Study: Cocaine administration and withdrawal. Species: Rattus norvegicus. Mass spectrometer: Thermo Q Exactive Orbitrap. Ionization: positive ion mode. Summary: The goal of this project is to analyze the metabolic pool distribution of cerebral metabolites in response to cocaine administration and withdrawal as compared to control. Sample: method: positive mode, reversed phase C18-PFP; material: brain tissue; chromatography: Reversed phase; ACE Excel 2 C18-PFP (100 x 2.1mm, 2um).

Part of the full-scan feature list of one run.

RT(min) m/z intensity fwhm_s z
2.56 433.2 7.7e4 2 -
2.56 447.0 5.8e4 3 -
2.56 366.3 5.8e4 3 -
2.56 192.2 5.7e4 2 -
2.56 528.4 5.5e4 4 -
2.56 381.1 5.1e4 2 -
2.56 398.3 3.8e4 5 -
2.56 641.6 3.7e4 4 -
2.56 357.3 3.7e4 3 -
2.56 557.0 3.6e4 4 -
2.56 508.8 3.6e4 2 -
2.56 285.2 3.0e4 3 -
2.56 229.1 3.0e4 3 -
2.56 382.2 3.0e4 3 -
2.56 273.1 2.9e4 4 -
2.56 413.6 2.8e4 3 -
2.56 771.8 2.6e4 4 -
2.56 277.2 2.6e4 5 -
2.56 272.2 2.6e4 3 -
2.57 709.3 7.3e4 3 -
2.57 448.3 7.1e4 3 -
2.57 363.3 6.6e4 2 -
2.57 545.1 6.3e4 3 -
2.57 586.9 5.9e4 2 -
2.57 432.7 5.8e4 3 -
2.57 637.8 5.3e4 5 -
2.57 354.8 4.7e4 3 -
2.57 639.0 4.4e4 5 -
2.57 440.0 4.1e4 3 -
2.57 797.1 4.0e4 3 -
2.57 507.3 3.7e4 4 -
2.57 650.2 3.5e4 3 -
2.57 334.3 3.5e4 4 -
2.57 476.0 3.3e4 7 -
2.57 478.4 3.3e4 2 -
2.57 280.2 2.9e4 8 -
2.57 389.1 2.5e4 7 -
2.58 584.2 9.7e4 2 -
2.58 644.0 8.9e4 2 -
2.58 390.1 6.6e4 3 -
2.58 456.1 6.3e4 2 1
2.58 777.8 6.2e4 5 -
2.58 582.8 6.0e4 3 -
2.58 688.6 5.7e4 3 -
2.58 582.0 5.6e4 2 -
2.58 578.1 5.2e4 2 -
2.58 351.0 5.1e4 2 -
2.58 300.1 5.1e4 5 -
2.58 708.4 5.1e4 2 -
2.58 648.3 5.1e4 4 1
2.58 657.3 4.9e4 3 -
2.58 684.2 4.5e4 3 -
2.58 579.1 4.3e4 2 -
2.58 561.0 4.3e4 3 1
2.58 636.8 3.7e4 2 -
2.58 533.4 3.6e4 3 -
2.58 589.2 3.3e4 2 -
2.58 742.2 3.0e4 3 -
2.58 612.4 3.0e4 4 -
2.58 610.4 2.9e4 3 -
2.58 405.6 2.9e4 3 -
2.58 676.2 2.8e4 4 -
2.58 350.4 2.8e4 4 -
2.58 555.7 2.7e4 7 -
2.58 847.6 2.5e4 3 1
2.59 643.5 1.1e5 2 1
2.59 316.0 9.4e4 2 -
2.59 590.7 9.2e4 4 -
2.59 576.9 6.8e4 3 -
2.59 703.2 6.3e4 3 -
2.59 642.6 5.2e4 3 -
2.59 373.1 5.2e4 3 -
2.59 618.2 5.1e4 2 -
2.59 245.0 4.7e4 3 -
2.59 319.1 4.6e4 3 -
2.59 601.7 4.2e4 3 -
2.59 274.0 3.9e4 4 -
2.59 176.2 3.5e4 5 -
2.59 407.3 3.0e4 2 -
2.59 549.1 2.9e4 4 -
2.59 559.9 2.8e4 5 -
2.59 728.4 2.7e4 3 -
2.59 406.3 2.7e4 5 -
2.60 592.0 7.6e4 4 -
2.60 614.4 6.6e4 3 -
2.60 367.1 6.4e4 2 -
2.60 622.7 5.8e4 2 -
2.60 609.0 5.4e4 2 1
2.60 384.2 5.0e4 2 -
2.60 682.6 3.9e4 3 -
2.60 808.8 3.9e4 3 1
2.60 652.5 3.4e4 2 -
2.60 757.5 2.9e4 3 -
2.60 431.3 2.8e4 5 -
2.60 565.3 2.7e4 3 -
2.60 853.7 2.7e4 3 -
2.60 624.8 2.6e4 5 -
2.60 655.8 2.6e4 4 -
2.60 341.4 4.3e4 2 1
2.60 758.5 3.3e4 5 -
2.60 287.0 3.2e4 2 -
2.60 616.5 2.7e4 4 -
2.60 692.2 2.6e4 3 -
2.60 422.3 2.6e4 3 -
2.61 713.1 8.2e4 2 -
2.61 611.7 4.8e4 5 -
2.61 401.1 4.7e4 5 -
2.61 318.2 3.9e4 4 -
2.61 790.9 3.8e4 5 -
2.61 315.1 3.0e4 5 -
2.61 631.1 2.7e4 3 -
2.61 648.0 2.7e4 5 -
2.61 950.2 2.7e4 2 -
2.61 455.3 2.6e4 7 -
2.61 317.2 2.5e4 3 -
2.62 570.7 9.6e4 2 -
2.62 399.0 8.6e4 3 -
2.62 195.1 8.3e4 4 -
2.62 790.3 6.5e4 3 -
2.62 785.3 6.0e4 3 1
2.62 218.1 5.7e4 2 -
2.62 908.4 4.8e4 4 -
2.62 95.4 4.8e4 4 -
2.62 291.2 3.4e4 2 -
2.62 393.3 9.2e4 2 -
2.62 607.9 5.0e4 3 -
2.62 305.3 4.3e4 3 -
2.62 242.2 3.9e4 2 -
2.62 194.1 3.8e4 4 -
2.62 532.3 3.4e4 3 -
2.62 621.9 3.3e4 4 -
2.62 423.3 3.1e4 5 1
2.62 210.0 2.7e4 8 -
2.63 401.9 6.7e4 3 -
2.63 454.2 6.0e4 3 -
2.64 755.3 1.0e5 4 -
2.64 486.1 3.9e4 3 -
2.64 611.0 2.9e4 4 -
2.64 158.2 4.8e4 3 -
2.64 763.1 4.3e4 2 -
2.64 568.8 4.3e4 6 -
2.64 340.2 2.6e4 2 -
2.64 583.6 2.5e4 8 -
2.64 514.9 2.5e4 4 -
2.65 830.9 8.5e4 2 1
2.65 755.0 6.9e4 3 -
2.65 551.1 4.4e4 3 -
2.65 413.2 4.3e4 2 -
2.65 911.0 4.1e4 3 -
2.65 312.3 3.4e4 3 -
2.65 514.5 2.8e4 2 -
2.65 559.9 2.7e4 3 -
2.65 578.1 2.7e4 3 -
2.66 311.3 5.0e4 2 -
2.66 286.2 3.6e4 3 -
2.66 144.3 3.5e4 9 -
2.66 911.5 3.4e4 3 -
2.66 932.7 2.9e4 3 -
2.66 333.1 2.5e4 3 -
2.66 327.2 5.5e4 3 -
2.66 834.6 4.4e4 6 -
2.66 600.8 3.1e4 4 -
2.66 349.3 3.1e4 2 -
2.66 460.3 2.8e4 2 -
2.66 310.4 2.7e4 3 -
2.66 909.5 2.6e4 5 -
2.67 595.6 6.8e4 4 -
2.67 929.7 2.9e4 4 1
2.68 596.1 7.4e4 2 -
2.68 319.7 3.6e4 2 -
2.68 375.1 1.0e5 2 1
2.68 580.0 4.5e4 2 1
2.68 209.1 3.9e4 7 -
2.68 503.5 2.7e4 4 -
2.68 774.6 2.7e4 3 -
2.68 836.5 2.6e4 3 -
2.68 390.2 2.5e4 2 -
2.69 627.8 6.4e4 3 -
2.69 566.5 5.5e4 4 -
2.69 670.9 5.2e4 2 -
2.69 502.6 4.5e4 4 -
2.69 794.2 4.1e4 2 -
2.69 851.0 3.6e4 3 -
2.69 690.8 3.2e4 6 -
2.69 729.7 2.9e4 6 -
2.69 417.2 2.7e4 2 -
2.69 650.9 9.8e4 4 -
2.69 529.9 5.6e4 2 -
2.69 547.5 3.3e4 4 -
2.69 248.2 3.1e4 2 -
2.69 423.7 2.9e4 4 -
2.70 403.2 4.5e4 3 -
2.70 518.4 4.0e4 4 -
2.70 177.1 3.2e4 7 -
2.70 524.2 3.2e4 6 -
2.70 273.1 3.0e4 2 -
2.70 381.3 2.9e4 6 -
2.70 404.3 2.7e4 2 -
2.71 651.2 1.0e5 4 -
2.71 673.0 3.9e4 2 -
2.71 391.2 3.5e4 2 -
2.71 490.3 3.5e4 3 -
2.71 565.2 2.7e4 3 -
2.72 671.2 5.0e4 3 -
2.72 529.1 4.7e4 3 -
2.72 262.1 4.3e4 2 -
2.72 611.5 3.8e4 2 -
2.72 447.3 3.8e4 2 -
2.72 674.4 3.2e4 3 -
2.72 768.4 3.1e4 2 -
2.72 451.2 2.8e4 5 -
2.72 588.0 1.1e5 3 1
2.72 771.2 7.8e4 2 -
2.72 674.0 5.7e4 2 -
2.72 392.4 5.3e4 3 -
2.72 710.9 3.2e4 7 -
2.72 513.2 2.7e4 2 -
2.72 446.4 2.6e4 3 -
2.72 975.9 2.5e4 4 1
2.73 460.8 5.0e4 1 -
2.73 539.7 4.2e4 3 -
2.73 813.3 3.6e4 1 -
2.73 349.6 3.5e4 3 -
2.73 368.9 3.1e4 3 -
2.73 911.6 3.0e4 3 -
2.73 623.4 3.0e4 6 -
2.73 259.6 2.8e4 4 -
2.73 450.1 2.5e4 4 -
2.73 156.2 8.8e4 2 -
2.73 593.9 8.5e4 2 -
2.73 824.0 7.2e4 3 -
2.73 369.8 5.2e4 2 -
2.73 348.2 5.1e4 3 -
2.73 721.3 4.5e4 4 -
2.73 851.5 4.3e4 3 -
2.73 962.4 4.0e4 3 -
2.73 465.2 4.0e4 3 -
2.73 704.7 3.9e4 2 -
2.73 347.3 3.7e4 4 -
2.73 607.7 3.3e4 4 -
2.73 670.5 3.2e4 2 -
2.73 725.5 3.0e4 8 -
2.73 984.7 3.0e4 3 -
2.73 659.2 2.6e4 5 -
2.73 421.7 2.5e4 2 -
2.74 722.5 1.1e5 2 1
2.74 384.1 1.0e5 2 1
2.74 726.1 9.8e4 2 1
2.74 231.4 8.5e4 2 -
2.74 593.3 7.6e4 2 -
2.74 224.2 6.4e4 2 -
2.74 222.2 6.1e4 2 -
2.74 345.9 5.5e4 2 -
2.74 622.7 5.4e4 3 -
2.74 849.8 4.4e4 2 1
2.74 259.9 4.2e4 4 -
2.74 848.9 3.4e4 4 -
2.74 342.6 3.3e4 3 -
2.74 823.2 3.3e4 2 -
2.74 313.1 3.2e4 6 -
2.74 328.1 3.1e4 4 -
2.74 976.5 2.9e4 4 -
2.74 748.7 2.8e4 2 -
2.74 785.9 2.6e4 5 1
2.75 96.1 1.2e5 8 -
2.75 243.2 1.1e5 3 1
2.75 350.8 9.6e4 2 1
2.75 919.5 9.4e4 2 1
2.75 931.5 8.7e4 2 1
2.75 350.1 8.3e4 2 -
2.75 657.4 8.1e4 1 1
2.75 661.1 5.6e4 2 -
2.75 821.9 4.1e4 3 -
2.75 374.2 3.7e4 2 -
2.75 853.6 3.7e4 2 -
2.75 613.7 3.6e4 4 -
2.75 316.3 3.6e4 2 -
2.75 469.9 3.2e4 2 -
2.75 353.9 2.9e4 3 -
2.75 349.0 2.7e4 2 -
2.75 719.8 2.6e4 2 -
2.75 735.8 9.3e4 3 -
2.75 698.9 8.9e4 4 -
2.75 458.8 5.9e4 2 -
2.75 367.2 4.2e4 4 -
2.75 736.5 4.2e4 3 -
2.75 331.0 3.8e4 3 -
2.75 352.9 3.1e4 3 -
2.75 761.6 2.7e4 2 -
2.75 504.6 2.6e4 10 -
2.76 526.0 9.7e4 2 -
2.76 559.6 9.2e4 2 -
2.76 466.4 3.6e4 3 -
2.76 995.0 3.0e4 4 -
2.76 613.3 2.7e4 4 -
2.76 775.6 2.6e4 2 -
2.77 595.7 4.8e4 2 -
2.77 267.2 3.6e4 5 -
2.77 692.7 3.2e4 2 -
2.77 329.8 2.9e4 6 -
2.77 712.7 2.5e4 3 -
2.77 495.2 6.5e4 4 -
2.77 148.2 4.4e4 13 -
2.77 709.3 3.5e4 2 -
2.77 438.2 2.9e4 4 -
2.77 407.2 2.6e4 7 -
2.78 618.4 9.1e4 2 -
2.78 503.0 8.8e4 4 -
2.78 655.0 6.4e4 2 -
2.78 437.7 3.2e4 3 -
2.78 667.7 3.1e4 4 -
2.78 560.8 3.0e4 2 -
2.78 341.3 3.0e4 8 -
2.78 815.3 2.7e4 7 -
2.78 841.1 2.7e4 3 -
2.78 947.7 2.7e4 4 -
2.78 822.6 2.6e4 4 1
2.79 396.7 7.7e4 3 -
2.79 536.9 7.2e4 2 -
2.79 574.7 5.2e4 2 -
2.79 672.9 4.9e4 2 1
2.79 332.1 4.0e4 10 -
2.79 594.3 3.8e4 2 -
2.79 149.1 9.5e4 12 -
2.79 538.4 6.7e4 7 -
2.79 659.8 5.8e4 3 -
2.79 373.1 4.4e4 4 -
2.79 790.2 4.1e4 4 -
2.79 390.1 2.6e4 2 -
2.79 737.6 2.5e4 4 -
2.80 238.1 8.4e4 2 -
2.80 95.7 7.7e4 3 -
2.80 334.2 7.0e4 2 1
2.80 240.2 3.7e4 4 -
2.80 831.5 3.5e4 4 1
2.80 435.5 3.0e4 3 -
2.80 544.3 2.8e4 4 -
2.80 897.7 2.8e4 3 -
2.80 473.2 2.7e4 3 -
2.81 323.2 9.3e4 2 1
2.81 756.6 3.5e4 3 -
2.81 838.4 2.7e4 2 -
2.81 689.3 2.6e4 4 -
2.81 846.0 1.1e5 2 -
2.81 161.1 8.2e4 2 -
2.81 714.6 7.3e4 4 1
2.81 301.3 6.4e4 4 -
2.81 619.6 5.2e4 4 -
2.81 634.9 4.5e4 2 -
2.81 532.0 4.1e4 4 -
2.81 725.4 3.7e4 2 -
2.81 794.3 3.0e4 6 -
2.81 726.5 2.9e4 2 -
2.81 820.2 2.8e4 2 1
2.81 718.1 2.7e4 6 -
2.81 549.1 2.7e4 5 -
2.81 898.2 2.6e4 4 -
2.82 178.1 1.2e5 2 -
2.82 429.2 8.6e4 2 -
2.82 835.7 4.0e4 2 -
2.82 321.3 4.0e4 4 -
2.82 869.2 3.9e4 4 -
2.82 981.5 3.7e4 5 -
2.82 739.9 3.7e4 4 -
2.82 620.0 3.1e4 6 -
2.82 998.0 2.6e4 3 -
2.82 517.1 2.5e4 6 -
2.83 652.3 1.2e5 3 1
2.83 257.1 6.7e4 3 1
2.83 371.2 6.4e4 2 -
2.83 693.3 5.4e4 7 -
2.83 855.7 5.2e4 2 -
2.83 742.0 3.9e4 6 -
2.83 402.3 3.7e4 3 -
2.83 549.9 3.6e4 3 -
2.83 701.8 3.4e4 2 -
2.83 980.7 3.2e4 3 -
2.83 815.8 3.1e4 4 -
2.83 144.2 2.7e4 11 -
2.83 459.4 2.7e4 4 -
2.83 550.7 7.0e4 2 -
2.83 212.2 5.9e4 3 -
2.83 742.5 4.9e4 2 1
2.83 302.1 4.8e4 2 -
2.83 982.3 4.5e4 4 -
2.83 750.3 4.3e4 2 -
2.83 454.3 4.1e4 3 -
2.83 531.4 3.7e4 4 -
2.83 739.4 2.9e4 6 -
2.83 498.4 2.7e4 2 -
2.83 499.5 2.6e4 6 -
2.84 393.9 6.1e4 4 -
2.84 430.3 5.2e4 2 1
2.84 522.0 4.4e4 4 -
2.84 485.8 4.3e4 4 -
2.84 727.4 4.3e4 2 -
2.84 440.3 3.5e4 4 -
2.84 702.7 3.3e4 2 -
2.84 993.5 2.5e4 2 -
2.84 712.6 2.5e4 7 -
